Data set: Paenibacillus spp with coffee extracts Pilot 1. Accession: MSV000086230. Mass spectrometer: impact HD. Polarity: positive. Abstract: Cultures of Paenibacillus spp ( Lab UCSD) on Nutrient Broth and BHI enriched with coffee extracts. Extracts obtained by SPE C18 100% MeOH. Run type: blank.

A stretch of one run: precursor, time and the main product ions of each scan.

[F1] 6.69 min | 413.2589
Mass | I
---: | ---:
413.2579 | 100
301.1260 | 81
188.9901 | 32
184.8648 | 25
329.2288 | 17
104.9585 | 15
302.1345 | 8
182.8683 | 6
186.9701 | 6
411.3367 | 6
303.1296 | 5

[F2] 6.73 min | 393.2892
Mass | I
---: | ---:
148.9936 | 100
184.8637 | 29
393.2891 | 21
104.9573 | 12
185.8663 | 7
172.9505 | 4
391.1768 | 3
64.9320 | 3
237.0922 | 3

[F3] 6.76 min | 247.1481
Mass | I
---: | ---:
124.0538 | 100
148.0571 | 30
107.0239 | 13
165.0856 | 10
83.0213 | 7
184.8634 | 5
80.9071 | 5
125.0550 | 5
189.0888 | 4
98.0220 | 3
166.9804 | 3
166.0881 | 3

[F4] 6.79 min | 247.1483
Mass | I
---: | ---:
124.0535 | 100
148.0572 | 33
165.0859 | 13
107.0237 | 10
125.0553 | 5
104.9584 | 4
80.9037 | 3

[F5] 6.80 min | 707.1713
Mass | I
---: | ---:
707.1708 | 100
357.0553 | 3
356.0604 | 2
355.0585 | 2
299.0472 | 2
223.0435 | 1
373.0881 | 1
359.0157 | 1
360.0188 | 1
300.0489 | 1
286.9926 | 1
361.0157 | 1
301.0430 | 1
431.0754 | 1

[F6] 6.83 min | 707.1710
Mass | I
---: | ---:
707.1708 | 100
357.0582 | 3
355.0592 | 3
356.0592 | 2
223.0424 | 2
299.0483 | 2
301.0448 | 2
284.9935 | 1
361.0158 | 1
358.0562 | 1
359.0175 | 1
286.9910 | 1
300.0468 | 1
360.0179 | 1

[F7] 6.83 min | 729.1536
Mass | I
---: | ---:
467.0976 | 100
541.1180 | 71
285.0225 | 46
542.1182 | 40
468.0987 | 39
685.4373 | 38
469.0977 | 27
543.1169 | 26
686.4418 | 19
210.9959 | 12
286.0233 | 10
359.0465 | 9
729.1562 | 8
615.1409 | 6

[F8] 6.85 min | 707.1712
Mass | I
---: | ---:
707.1705 | 100
357.0572 | 3
355.0595 | 2
356.0600 | 2
361.0164 | 2
299.0487 | 2
223.0426 | 2
284.9944 | 1
301.0448 | 1
359.0183 | 1
286.9912 | 1
360.0193 | 1
300.0489 | 1
358.0584 | 1

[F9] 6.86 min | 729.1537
Mass | I
---: | ---:
467.0964 | 100
541.1183 | 76
285.0229 | 57
468.0984 | 46
542.1194 | 43
469.0946 | 30
543.1175 | 26
685.4381 | 22
210.9970 | 14
686.4407 | 13
286.0238 | 12
359.0450 | 9
470.0949 | 8
729.1533 | 8

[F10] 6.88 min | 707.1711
Mass | I
---: | ---:
707.1703 | 100
357.0567 | 4
355.0588 | 3
299.0477 | 2
356.0591 | 2
223.0428 | 2
361.0162 | 2
359.0180 | 2
284.9942 | 2
301.0457 | 1
286.9924 | 1
300.0484 | 1
225.0359 | 1
360.0194 | 1

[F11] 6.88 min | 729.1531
Mass | I
---: | ---:
467.0968 | 100
541.1179 | 73
285.0225 | 53
468.0972 | 44
542.1193 | 41
469.0960 | 25
543.1166 | 24
685.4353 | 13
210.9975 | 13
359.0457 | 10
544.1170 | 10
286.0224 | 10
686.4403 | 10
470.0954 | 8

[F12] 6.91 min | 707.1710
Mass | I
---: | ---:
707.1700 | 100
357.0576 | 3
355.0573 | 2
356.0588 | 2
361.0153 | 1
223.0425 | 1
299.0480 | 1
301.0458 | 1
284.9951 | 1
300.0486 | 1
359.0189 | 1
360.0179 | 1
431.0802 | 1
286.9933 | 1

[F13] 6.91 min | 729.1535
Mass | I
---: | ---:
467.0963 | 100
541.1177 | 83
285.0223 | 61
468.0976 | 48
542.1185 | 46
469.0954 | 30
543.1160 | 30
685.4363 | 23
686.4412 | 14
286.0233 | 13
359.0466 | 13
210.9980 | 12
544.1169 | 10
470.0944 | 8

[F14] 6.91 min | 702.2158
Mass | I
---: | ---:
355.0588 | 100
299.0473 | 54
359.0175 | 51
223.0426 | 43
284.9942 | 37
356.0591 | 36
225.0226 | 24
371.0909 | 21
429.0809 | 20
357.0573 | 20
360.0190 | 19
300.0478 | 16
281.0360 | 14
341.0063 | 13

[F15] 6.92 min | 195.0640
Mass | I
---: | ---:
138.0351 | 100
110.0357 | 42
123.0087 | 29
195.0634 | 28
139.0367 | 14
109.0037 | 13
83.0191 | 6
154.0439 | 4
70.0200 | 3

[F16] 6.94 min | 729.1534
Mass | I
---: | ---:
685.4362 | 100
686.4382 | 48
467.0982 | 38
285.0217 | 30
541.1187 | 26
542.1200 | 26
468.0988 | 21
687.4393 | 15
469.0916 | 11
543.1123 | 10
544.1170 | 6
210.9967 | 6
286.0230 | 4
359.0431 | 4

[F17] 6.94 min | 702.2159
Mass | I
---: | ---:
355.0575 | 100
359.0195 | 59
284.9947 | 46
299.0487 | 44
356.0601 | 37
223.0424 | 36
371.0896 | 23
357.0562 | 20
167.0289 | 20
360.0190 | 18
225.0228 | 17
281.0356 | 16
184.8636 | 13
429.0862 | 12

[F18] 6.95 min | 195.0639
Mass | I
---: | ---:
138.0348 | 100
110.0357 | 40
195.0634 | 24
123.0088 | 22
83.0193 | 10
139.0371 | 9
109.0047 | 5
98.0219 | 5
111.0206 | 4
154.0450 | 3
97.0021 | 3

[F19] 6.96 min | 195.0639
Mass | I
---: | ---:
138.0351 | 100
195.0631 | 26
110.0361 | 18
123.0083 | 11
83.0198 | 6
109.0056 | 5
139.0381 | 4
98.0222 | 3
111.0192 | 3
69.0011 | 3

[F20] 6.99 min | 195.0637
Mass | I
---: | ---:
138.0349 | 100
123.0096 | 35
110.0356 | 31
195.0631 | 27
83.0198 | 13
139.0394 | 10
109.0035 | 6
111.0403 | 4
154.0445 | 4
69.0012 | 4
97.0030 | 3

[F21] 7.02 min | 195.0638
Mass | I
---: | ---:
138.0354 | 100
195.0628 | 27
110.0358 | 27
139.0364 | 12
123.0086 | 11
109.0047 | 6
83.0195 | 4
136.0206 | 3
82.0103 | 3
108.0185 | 3

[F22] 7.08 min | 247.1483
Mass | I
---: | ---:
124.0534 | 100
148.0574 | 29
107.0238 | 11
184.8617 | 9
125.0553 | 6
165.0870 | 6
83.0199 | 3
206.1157 | 3
104.9567 | 3
120.0487 | 3

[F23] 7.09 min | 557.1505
Mass | I
---: | ---:
184.8637 | 100
557.1507 | 71
228.9634 | 23
185.8648 | 17
186.9702 | 16
323.1461 | 16
266.8755 | 15
172.9530 | 13
519.2603 | 13
224.8619 | 13
262.8480 | 12
268.9788 | 10
555.4249 | 10
284.8304 | 9

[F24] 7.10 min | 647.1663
Mass | I
---: | ---:
647.1650 | 100
357.0607 | 11
184.8643 | 11
237.0612 | 8
238.0608 | 5
239.0548 | 5
268.9794 | 4
356.0569 | 4
348.8830 | 3
186.9719 | 3
301.0475 | 3
266.9839 | 3
104.9550 | 3
355.0553 | 3

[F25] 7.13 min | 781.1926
Mass | I
---: | ---:
781.1910 | 100
355.0591 | 3
357.0559 | 2
356.0587 | 2
184.8644 | 2
360.0192 | 1
228.9627 | 1
301.0468 | 1
299.0473 | 1
778.5252 | 1
284.9921 | 1
104.9556 | 1
358.0580 | 1
429.0844 | 1

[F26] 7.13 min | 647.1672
Mass | I
---: | ---:
647.1658 | 100
184.8628 | 20
228.9632 | 12
587.5485 | 10
266.8762 | 9
186.9721 | 9
609.2868 | 8
237.0622 | 7
519.2562 | 6
225.0356 | 6
285.9915 | 6
300.0474 | 5
239.0580 | 5
588.5533 | 5

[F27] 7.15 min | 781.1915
Mass | I
---: | ---:
781.1911 | 100
357.0567 | 3
355.0605 | 3
356.0601 | 2
299.0509 | 2
300.0508 | 1
301.0470 | 1
361.0152 | 1
360.0199 | 1
284.9961 | 1
358.0551 | 1
359.0173 | 1
431.0789 | 1
223.0424 | 1

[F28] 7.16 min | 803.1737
Mass | I
---: | ---:
541.1187 | 100
467.0966 | 72
359.0463 | 56
542.1189 | 51
543.1170 | 32
468.0970 | 31
469.0966 | 20
285.0222 | 18
360.0463 | 15
361.0448 | 9
544.1188 | 9
615.1392 | 7
136.9689 | 6
470.0940 | 5

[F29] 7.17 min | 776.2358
Mass | I
---: | ---:
355.0587 | 100
299.0475 | 48
359.0171 | 44
356.0610 | 38
284.9949 | 27
371.0897 | 24
223.0436 | 23
357.0560 | 20
429.0812 | 19
225.0228 | 17
360.0179 | 14
281.0365 | 13
341.0051 | 12
300.0489 | 12

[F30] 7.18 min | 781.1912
Mass | I
---: | ---:
781.1904 | 100
355.0592 | 4
357.0569 | 3
356.0610 | 3
299.0480 | 2
223.0422 | 1
361.0149 | 1
301.0450 | 1
359.0186 | 1
284.9948 | 1
360.0181 | 1
300.0470 | 1
373.0863 | 1
224.0430 | 1

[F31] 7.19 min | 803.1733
Mass | I
---: | ---:
541.1183 | 100
467.0969 | 74
359.0462 | 56
542.1185 | 51
468.0966 | 35
543.1166 | 32
469.0960 | 21
360.0471 | 16
285.0229 | 15
544.1168 | 10
361.0441 | 9
615.1409 | 8
470.0938 | 6
136.9693 | 6

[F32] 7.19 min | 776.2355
Mass | I
---: | ---:
355.0587 | 100
299.0475 | 49
359.0181 | 41
223.0426 | 37
356.0587 | 35
284.9942 | 28
371.0913 | 25
357.0581 | 23
429.0808 | 19
300.0478 | 15
360.0186 | 13
225.0228 | 12
281.0354 | 12
341.0063 | 11

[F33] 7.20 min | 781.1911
Mass | I
---: | ---:
781.1908 | 100
355.0593 | 5
357.0580 | 4
356.0599 | 3
299.0474 | 3
223.0430 | 2
301.0462 | 2
284.9951 | 2
359.0176 | 2
300.0476 | 2
361.0165 | 2
360.0187 | 2
431.0819 | 1
371.0904 | 1

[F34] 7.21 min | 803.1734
Mass | I
---: | ---:
541.1184 | 100
467.0971 | 71
359.0464 | 55
542.1197 | 54
468.0982 | 34
543.1172 | 34
469.0954 | 20
360.0472 | 16
285.0223 | 16
544.1170 | 11
361.0448 | 9
615.1387 | 8
136.9693 | 6
470.0957 | 6

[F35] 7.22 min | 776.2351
Mass | I
---: | ---:
355.0592 | 100
299.0475 | 45
359.0182 | 38
356.0602 | 36
223.0429 | 30
284.9955 | 27
371.0913 | 25
357.0569 | 20
429.0817 | 20
300.0486 | 13
281.0354 | 13
225.0229 | 12
341.0050 | 12
360.0194 | 11

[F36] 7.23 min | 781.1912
Mass | I
---: | ---:
781.1907 | 100
355.0588 | 5
357.0574 | 5
356.0609 | 3
299.0477 | 3
359.0187 | 2
284.9955 | 2
361.0166 | 2
223.0427 | 2
301.0453 | 2
300.0486 | 2
360.0190 | 2
373.0882 | 1
225.0246 | 1

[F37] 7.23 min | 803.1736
Mass | I
---: | ---:
541.1183 | 100
467.0970 | 75
359.0463 | 55
542.1186 | 54
543.1170 | 35
468.0976 | 35
469.0956 | 21
360.0474 | 17
285.0225 | 17
544.1161 | 11
361.0447 | 9
615.1406 | 8
136.9691 | 7
470.0948 | 6

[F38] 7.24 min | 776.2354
Mass | I
---: | ---:
355.0590 | 100
299.0474 | 48
359.0175 | 42
356.0598 | 32
223.0423 | 31
371.0914 | 29
284.9941 | 29
429.0813 | 22
357.0573 | 21
281.0341 | 14
300.0483 | 14
360.0182 | 13
225.0226 | 13
341.0059 | 12

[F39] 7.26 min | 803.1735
Mass | I
---: | ---:
541.1180 | 100
467.0968 | 74
359.0461 | 55
542.1191 | 53
543.1169 | 35
468.0977 | 34
469.0951 | 20
360.0471 | 16
285.0221 | 16
544.1162 | 10
361.0446 | 10
615.1391 | 7
136.9695 | 7
616.1393 | 5

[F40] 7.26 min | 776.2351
Mass | I
---: | ---:
355.0593 | 100
299.0479 | 48
359.0188 | 36
356.0602 | 32
284.9945 | 26
223.0430 | 25
371.0915 | 23
357.0570 | 20
429.0818 | 19
281.0357 | 13
360.0190 | 13
300.0482 | 12
225.0240 | 11
341.0069 | 10

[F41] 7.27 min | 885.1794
Mass | I
---: | ---:
467.0966 | 100
541.1177 | 87
359.0468 | 44
455.0530 | 41
468.0972 | 40
542.1175 | 39
469.0943 | 24
543.1158 | 22
360.0470 | 14
529.0713 | 11
456.0540 | 11
285.0247 | 10
381.0329 | 10
803.1694 | 10

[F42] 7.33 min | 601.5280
Mass | I
---: | ---:
519.2585 | 100
601.5264 | 76
520.2602 | 30
186.9707 | 13
184.8631 | 9
104.9559 | 8
599.5038 | 5
521.2628 | 4
226.8545 | 4
569.4988 | 3
284.8007 | 3
268.9783 | 3
196.9727 | 2
346.7743 | 2

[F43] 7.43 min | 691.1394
Mass | I
---: | ---:
691.1387 | 100
687.4409 | 9
688.4477 | 7
186.9688 | 4
357.0553 | 4
104.9564 | 3
228.9640 | 2
223.0418 | 2
301.0432 | 1
355.0546 | 1
184.8659 | 1
689.5802 | 1
185.8639 | 1
268.9792 | 1

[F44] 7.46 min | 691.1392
Mass | I
---: | ---:
691.1398 | 100
687.4410 | 8
688.4520 | 8
186.9713 | 5
301.0462 | 4
357.0571 | 4
299.0504 | 3
184.8629 | 2
228.9628 | 2
104.9558 | 2
223.0404 | 2
689.4474 | 2
356.0618 | 2
346.7795 | 2

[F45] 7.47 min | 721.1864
Mass | I
---: | ---:
685.4369 | 100
721.1889 | 90
357.0575 | 6
186.9698 | 6
686.4385 | 6
361.0149 | 5
223.0460 | 5
228.9622 | 5
237.0581 | 4
356.0661 | 4
355.0598 | 4
239.0571 | 4
184.8645 | 4
299.0466 | 3

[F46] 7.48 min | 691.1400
Mass | I
---: | ---:
691.1394 | 100
687.4474 | 11
688.4466 | 8
186.9703 | 4
184.8640 | 4
268.9806 | 3
223.0401 | 2
299.0477 | 2
228.9636 | 2
176.0376 | 2
356.0600 | 2
520.2618 | 2
254.9648 | 2
104.9557 | 2

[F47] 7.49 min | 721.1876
Mass | I
---: | ---:
685.4366 | 100
721.1859 | 80
357.0579 | 12
237.0590 | 8
184.8635 | 6
239.0558 | 6
356.0593 | 6
686.4437 | 5
359.0165 | 4
355.0635 | 4
238.0625 | 4
223.0434 | 4
268.9821 | 3
186.9674 | 3

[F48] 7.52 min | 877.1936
Mass | I
---: | ---:
541.1194 | 100
542.1191 | 48
467.0973 | 37
543.1172 | 37
433.0696 | 32
359.0471 | 32
468.0977 | 16
615.1410 | 12
544.1187 | 12
434.0694 | 11
469.0968 | 10
360.0478 | 9
616.1387 | 7
435.0674 | 7

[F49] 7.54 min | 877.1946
Mass | I
---: | ---:
541.1192 | 100
542.1199 | 49
467.0974 | 38
543.1180 | 34
359.0469 | 31
433.0698 | 29
468.0995 | 16
544.1168 | 12
434.0702 | 10
615.1401 | 10
360.0479 | 9
469.0966 | 8
435.0698 | 7
616.1411 | 6

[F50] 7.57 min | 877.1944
Mass | I
---: | ---:
541.1187 | 100
542.1199 | 51
467.0972 | 39
543.1170 | 34
359.0464 | 32
433.0690 | 31
468.0981 | 17
615.1393 | 13
544.1174 | 11
434.0702 | 11
469.0951 | 10
360.0470 | 8
435.0675 | 7
616.1411 | 7

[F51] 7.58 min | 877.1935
Mass | I
---: | ---:
541.1185 | 100
542.1198 | 52
467.0972 | 39
543.1174 | 33
359.0463 | 32
433.0689 | 29
468.0976 | 18
434.0700 | 11
615.1394 | 11
544.1166 | 11
469.0953 | 10
360.0465 | 9
616.1395 | 7
435.0672 | 6

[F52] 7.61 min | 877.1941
Mass | I
---: | ---:
541.1187 | 100
542.1190 | 53
467.0971 | 38
543.1176 | 32
359.0464 | 31
433.0687 | 29
468.0981 | 17
615.1400 | 12
434.0692 | 11
544.1183 | 10
469.0954 | 10
360.0477 | 9
616.1399 | 7
435.0683 | 7

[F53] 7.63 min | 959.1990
Mass | I
---: | ---:
467.0975 | 100
541.1184 | 93
468.0968 | 50
542.1201 | 50
543.1160 | 39
469.0957 | 29
455.0502 | 26
359.0464 | 25
433.0690 | 24
544.1176 | 14
529.0730 | 11
434.0702 | 11
615.1388 | 10
456.0535 | 9

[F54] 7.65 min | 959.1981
Mass | I
---: | ---:
467.0987 | 100
541.1167 | 96
542.1191 | 44
468.0990 | 39
469.0933 | 29
455.0516 | 28
543.1182 | 27
359.0463 | 25
433.0695 | 24
544.1144 | 13
615.1386 | 12
360.0460 | 10
529.0720 | 9
616.1443 | 9

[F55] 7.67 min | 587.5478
Mass | I
---: | ---:
587.5471 | 100
519.2584 | 15
520.2579 | 8
104.9562 | 4
184.8642 | 3
186.9704 | 3
172.9516 | 2
254.9705 | 1
175.0074 | 1
176.0431 | 1
226.8585 | 1
323.1469 | 1
521.2672 | 1
156.9593 | 1

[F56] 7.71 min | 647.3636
Mass | I
---: | ---:
647.3629 | 100
184.8645 | 3
186.9708 | 2
228.9627 | 2
104.9574 | 2
644.6212 | 1
254.9668 | 1
645.5499 | 1
172.9509 | 1
268.9800 | 1
176.9867 | 1
64.9315 | 1
645.4985 | 1
180.9357 | 1

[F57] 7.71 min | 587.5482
Mass | I
---: | ---:
587.5474 | 100
519.2563 | 17
186.9697 | 6
104.9557 | 6
184.8643 | 5
520.2603 | 5
254.9636 | 2
585.5308 | 1
172.9509 | 1
176.0392 | 1
156.9666 | 1
521.2628 | 1
175.0090 | 1
196.9686 | 1

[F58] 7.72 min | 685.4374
Mass | I
---: | ---:
685.4372 | 100
647.3653 | 7
519.2588 | 3
648.3675 | 2
520.2635 | 1
186.9703 | 1
104.9546 | 1

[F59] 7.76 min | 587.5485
Mass | I
---: | ---:
587.5482 | 100
519.2569 | 17
520.2593 | 7
104.9551 | 4
186.9724 | 4
184.8642 | 3
172.9518 | 3
176.0395 | 3
585.5298 | 2
254.9647 | 2
266.8712 | 2
176.9902 | 2
132.9553 | 2
185.8637 | 2

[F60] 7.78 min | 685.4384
Mass | I
---: | ---:
685.4381 | 100
647.3631 | 5
519.2586 | 3
648.3677 | 2
186.9701 | 1
520.2596 | 1
104.9554 | 1

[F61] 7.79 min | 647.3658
Mass | I
---: | ---:
647.3644 | 100
608.4215 | 10
186.9706 | 4
104.9561 | 4
609.4269 | 4
268.9826 | 3
184.8630 | 3
172.9534 | 3
645.5594 | 2
228.9617 | 2
266.8767 | 1
352.8248 | 1
644.5559 | 1
254.9631 | 1

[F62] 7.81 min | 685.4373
Mass | I
---: | ---:
685.4370 | 100
519.2545 | 3
647.3621 | 2
104.9547 | 1
520.2633 | 1
186.9697 | 1
268.9838 | 1
648.3676 | 1

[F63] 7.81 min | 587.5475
Mass | I
---: | ---:
587.5474 | 100
519.2574 | 16
104.9560 | 7
520.2606 | 7
186.9706 | 5
184.8624 | 5
585.5217 | 3
176.0405 | 3
172.9526 | 3
254.9645 | 2
166.9795 | 2
226.8558 | 2
585.4381 | 1
521.2609 | 1

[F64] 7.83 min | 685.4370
Mass | I
---: | ---:
685.4359 | 100
519.2589 | 3
647.3658 | 2
186.9693 | 1
520.2580 | 1
104.9565 | 1

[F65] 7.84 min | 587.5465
Mass | I
---: | ---:
587.5477 | 100
519.2559 | 18
104.9551 | 7
520.2638 | 5
176.0404 | 4
585.4464 | 4
184.8644 | 4
186.9711 | 4
172.9500 | 2
585.5345 | 2
521.2640 | 1
166.9789 | 1
474.2996 | 1
271.9581 | 1

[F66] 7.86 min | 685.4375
Mass | I
---: | ---:
685.4370 | 100
519.2546 | 2
186.9713 | 1
104.9554 | 1
647.3661 | 1
172.9530 | 1
520.2592 | 1

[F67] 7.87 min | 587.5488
Mass | I
---: | ---:
587.5474 | 100
519.2578 | 15
520.2611 | 7
176.0405 | 6
585.4484 | 6
104.9565 | 5
186.9695 | 5
585.5186 | 2
254.9617 | 2
268.9855 | 2
184.8613 | 2
175.0098 | 2
521.2582 | 2
474.3069 | 1

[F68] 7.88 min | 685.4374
Mass | I
---: | ---:
685.4360 | 100
519.2579 | 3
104.9549 | 1
520.2584 | 1
186.9702 | 1
647.3625 | 1

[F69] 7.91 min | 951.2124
Mass | I
---: | ---:
541.1165 | 100
542.1186 | 50
433.0692 | 36
543.1169 | 35
467.0969 | 27
615.1379 | 21
434.0703 | 13
616.1395 | 13
468.0972 | 13
507.0919 | 12
435.0648 | 10
469.0946 | 9
544.1161 | 8
617.1368 | 7

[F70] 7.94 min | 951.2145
Mass | I
---: | ---:
541.1190 | 100
542.1198 | 44
433.0694 | 36
543.1176 | 30
467.0970 | 27
615.1384 | 20
507.0908 | 13
616.1432 | 12
468.0979 | 12
434.0703 | 12
544.1184 | 9
617.1392 | 9
435.0673 | 7
359.0462 | 7

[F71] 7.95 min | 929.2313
Mass | I
---: | ---:
929.2305 | 100
355.0587 | 22
356.0593 | 15
357.0576 | 14
359.0183 | 11
371.0903 | 7
299.0500 | 7
284.9926 | 7
361.0169 | 7
430.0853 | 6
429.0822 | 6
431.0802 | 6
360.0190 | 5
372.0949 | 5

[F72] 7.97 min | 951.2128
Mass | I
---: | ---:
541.1180 | 100
542.1189 | 48
433.0685 | 38
543.1177 | 31
467.0968 | 30
615.1385 | 20
434.0710 | 13
507.0906 | 13
616.1393 | 12
468.0966 | 12
617.1399 | 10
544.1172 | 9
469.0945 | 9
435.0669 | 7

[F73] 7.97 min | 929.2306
Mass | I
---: | ---:
929.2301 | 100
355.0594 | 25
356.0596 | 16
357.0569 | 15
299.0491 | 9
359.0181 | 9
371.0922 | 7
284.9944 | 7
360.0208 | 6
431.0788 | 6
373.0847 | 6
372.0937 | 6
223.0424 | 5
361.0179 | 5

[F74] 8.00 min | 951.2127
Mass | I
---: | ---:
541.1180 | 100
542.1187 | 52
433.0688 | 36
543.1169 | 36
467.0967 | 30
615.1387 | 21
507.0916 | 13
434.0693 | 13
468.0974 | 12
544.1166 | 12
616.1387 | 11
617.1392 | 10
435.0670 | 8
469.0939 | 8

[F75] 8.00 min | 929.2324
Mass | I
---: | ---:
929.2296 | 100
355.0589 | 28
356.0599 | 18
357.0573 | 18
359.0178 | 10
299.0486 | 9
371.0907 | 8
360.0185 | 7
284.9940 | 7
431.0805 | 7
361.0144 | 7
223.0422 | 7
300.0469 | 6
429.0812 | 6

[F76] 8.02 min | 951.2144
Mass | I
---: | ---:
541.1180 | 100
542.1191 | 48
433.0689 | 36
467.0971 | 32
543.1173 | 31
615.1400 | 22
616.1399 | 15
468.0983 | 13
434.0710 | 13
507.0908 | 11
544.1169 | 10
469.0962 | 9
617.1389 | 8
435.0685 | 8

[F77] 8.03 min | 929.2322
Mass | I
---: | ---:
929.2299 | 100
355.0585 | 31
356.0604 | 16
357.0569 | 14
299.0475 | 10
359.0193 | 9
371.0897 | 9
361.0169 | 6
429.0809 | 6
360.0209 | 6
372.0917 | 6
284.9948 | 6
373.0880 | 6
223.0425 | 5

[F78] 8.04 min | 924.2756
Mass | I
---: | ---:
355.0592 | 100
356.0602 | 40
371.0919 | 39
299.0467 | 36
429.0820 | 36
359.0179 | 33
284.9939 | 21
223.0432 | 20
357.0583 | 20
430.0842 | 18
360.0195 | 17
372.0921 | 14
300.0496 | 13
445.1123 | 11

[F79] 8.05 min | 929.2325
Mass | I
---: | ---:
929.2310 | 100
355.0595 | 22
356.0605 | 13
357.0583 | 12
359.0170 | 8
299.0483 | 8
371.0908 | 7
429.0830 | 6
300.0475 | 6
223.0430 | 6
284.9957 | 5
361.0161 | 5
431.0798 | 5
430.0849 | 4

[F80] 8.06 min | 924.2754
Mass | I
---: | ---:
355.0592 | 100
356.0600 | 36
359.0198 | 35
371.0913 | 32
429.0809 | 29
299.0462 | 27
357.0561 | 20
223.0428 | 16
372.0917 | 15
284.9941 | 13
430.0823 | 13
341.0049 | 11
445.1134 | 10
373.0863 | 9

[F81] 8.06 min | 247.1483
Mass | I
---: | ---:
124.0532 | 100
148.0564 | 22
165.0858 | 13
107.0243 | 6
125.0588 | 5
166.9831 | 4
147.0290 | 4

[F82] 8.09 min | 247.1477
Mass | I
---: | ---:
124.0538 | 100
148.0563 | 28
107.0255 | 10
166.9792 | 5
125.0572 | 5
83.0197 | 5
165.0868 | 4
104.9592 | 3

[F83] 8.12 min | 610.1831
Mass | I
---: | ---:
355.0578 | 100
299.0480 | 50
284.9942 | 49
239.0756 | 37
356.0610 | 32
221.0636 | 20
149.0148 | 20
167.0283 | 19
300.0456 | 16
73.0032 | 16
266.9809 | 16
608.4240 | 14
418.9871 | 14
104.9557 | 13

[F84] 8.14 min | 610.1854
Mass | I
---: | ---:
355.0598 | 100
299.0476 | 57
284.9947 | 47
239.0759 | 43
356.0583 | 38
221.0624 | 26
167.0280 | 24
266.9821 | 19
608.4171 | 19
357.0573 | 19
418.9891 | 18
300.0471 | 16
240.0772 | 15
281.0359 | 14

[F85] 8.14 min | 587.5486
Mass | I
---: | ---:
587.5483 | 100
519.2603 | 19
585.4480 | 13
104.9566 | 6
186.9718 | 5
520.2606 | 4
585.5389 | 3
184.8625 | 3
172.9528 | 2
175.0076 | 2
254.9638 | 2
196.9702 | 2
166.9810 | 2
240.9478 | 1

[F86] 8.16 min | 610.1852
Mass | I
---: | ---:
355.0587 | 100
299.0468 | 47
284.9949 | 46
239.0760 | 42
356.0611 | 31
167.0286 | 21
418.9884 | 20
357.0556 | 18
149.0147 | 17
221.0638 | 16
281.0349 | 16
266.9825 | 15
300.0471 | 14
285.9957 | 14

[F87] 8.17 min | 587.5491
Mass | I
---: | ---:
587.5485 | 100
519.2580 | 21
585.4482 | 11
104.9554 | 9
520.2624 | 5
176.0389 | 3
186.9718 | 3
184.8650 | 2
254.9646 | 2
175.0067 | 2
529.3896 | 2
521.2554 | 1
172.9525 | 1
437.1892 | 1

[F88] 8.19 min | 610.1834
Mass | I
---: | ---:
355.0586 | 100
239.0751 | 46
299.0463 | 42
284.9946 | 38
356.0588 | 31
167.0280 | 23
221.0629 | 18
149.0152 | 17
357.0574 | 17
285.9946 | 14
418.9878 | 13
281.0363 | 11
415.0268 | 11
266.9829 | 11

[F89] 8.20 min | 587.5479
Mass | I
---: | ---:
587.5472 | 100
519.2559 | 23
186.9706 | 10
104.9554 | 9
585.4437 | 8
520.2562 | 6
585.5262 | 5
176.0415 | 5
172.9532 | 4
166.9789 | 3
176.9883 | 2
184.8635 | 2
156.9592 | 1
565.9198 | 1

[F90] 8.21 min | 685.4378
Mass | I
---: | ---:
685.4369 | 100

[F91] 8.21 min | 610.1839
Mass | I
---: | ---:
355.0589 | 100
284.9947 | 52
299.0468 | 50
356.0593 | 47
239.0760 | 47
221.0634 | 24
167.0282 | 23
357.0564 | 23
149.0152 | 22
418.9881 | 16
300.0486 | 14
240.0762 | 14
266.9816 | 13
281.0355 | 13
